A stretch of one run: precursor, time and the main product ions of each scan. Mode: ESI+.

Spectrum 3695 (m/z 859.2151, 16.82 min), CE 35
High [>30%] | 287.0781 449.0893 697.0167
Mid [10-30%] | 535.1438
Low [<10%] | 329.1811 743.0170 793.7627 805.8747 840.3270 841.1068

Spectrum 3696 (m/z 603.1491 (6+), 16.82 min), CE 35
High [>30%] | 675.0896
Mid [10-30%] | 581.2718 588.6607 590.2249 652.2419 671.5236
Low [<10%] | 583.3284 584.0399 585.5196 637.9707 657.1058 697.4485 797.2438 851.1180

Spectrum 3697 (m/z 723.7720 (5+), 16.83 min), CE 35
High [>30%] | 697.3267 706.3098 806.9174 843.6715
Mid [10-30%] | 675.1591 700.6617 702.6014 792.3774 796.5183 797.2095 814.4982 815.2131 821.3633 839.5140

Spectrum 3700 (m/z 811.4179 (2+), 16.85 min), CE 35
High [>30%] | 680.0850 736.6110
Mid [10-30%] | 681.0027 722.6330 737.5482 788.0868 1164.5286 1165.5190
Low [<10%] | 665.7778 666.5002 793.1796 801.7547 1065.4761 1221.5657

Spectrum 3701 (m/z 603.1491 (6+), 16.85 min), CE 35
High [>30%] | 581.3745 675.1484
Mid [10-30%] | 652.1498 671.7068
Low [<10%] | 558.0221 567.8868 584.3033 588.6183 589.6615 590.2995 637.8549 797.1922 851.2619 852.1387

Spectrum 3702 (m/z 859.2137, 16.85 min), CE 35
High [>30%] | 287.1705 449.0065 697.0573
Mid [10-30%] | 534.9911
Low [<10%] | 329.2084 353.4060 395.3337 471.1743 472.1903 517.2857 716.6754 818.6605 823.2509 840.4744

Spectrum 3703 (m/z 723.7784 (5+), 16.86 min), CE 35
High [>30%] | 675.1490 697.5753 702.2366 706.1910 797.0203 807.1566 814.8455 843.6229 857.5195
Mid [10-30%] | 693.8064 701.0016 702.9412 821.1541 839.0931

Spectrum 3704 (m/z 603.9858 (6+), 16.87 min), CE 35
High [>30%] | 675.2064
Mid [10-30%] | 581.2358 588.6213 590.0209 652.0605 657.2533 671.7535 851.1133
Low [<10%] | 360.1202 568.5705 583.3289 585.5980 637.6573 638.4023

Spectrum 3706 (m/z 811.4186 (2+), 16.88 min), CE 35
High [>30%] | 680.0737 736.5887
Mid [10-30%] | 722.6359 737.4802 788.1041 1164.5332 1165.5760
Low [<10%] | 665.8218 666.5663 681.0019 793.1836 801.7217 1065.4905 1222.5630

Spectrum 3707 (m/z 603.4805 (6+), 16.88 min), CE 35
High [>30%] | 675.1971
Mid [10-30%] | 581.3139 588.6165 590.0502 652.1116 657.1810 671.5415 797.0305
Low [<10%] | 567.8790 583.8118 585.5669 686.2466 702.6961 851.0288

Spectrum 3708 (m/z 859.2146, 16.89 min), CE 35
High [>30%] | 287.1467 449.1371 696.9918
Mid [10-30%] | 535.1140 724.8779 783.7275
Low [<10%] | 329.2971 483.9499 678.8053 722.1469 758.9742 819.9421 835.3301 841.1462

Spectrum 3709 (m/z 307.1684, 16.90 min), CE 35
High [>30%] | 215.1653 243.2002
Mid [10-30%] | 265.9019
Low [<10%] | 262.1403 289.1595

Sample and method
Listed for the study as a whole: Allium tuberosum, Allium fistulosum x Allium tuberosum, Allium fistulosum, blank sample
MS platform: LTQ-FT (Thermo Fisher Scientific)
Sample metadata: organism: Allium tuberosum; cultivar: Kinumidori; tissue: leaf
Study: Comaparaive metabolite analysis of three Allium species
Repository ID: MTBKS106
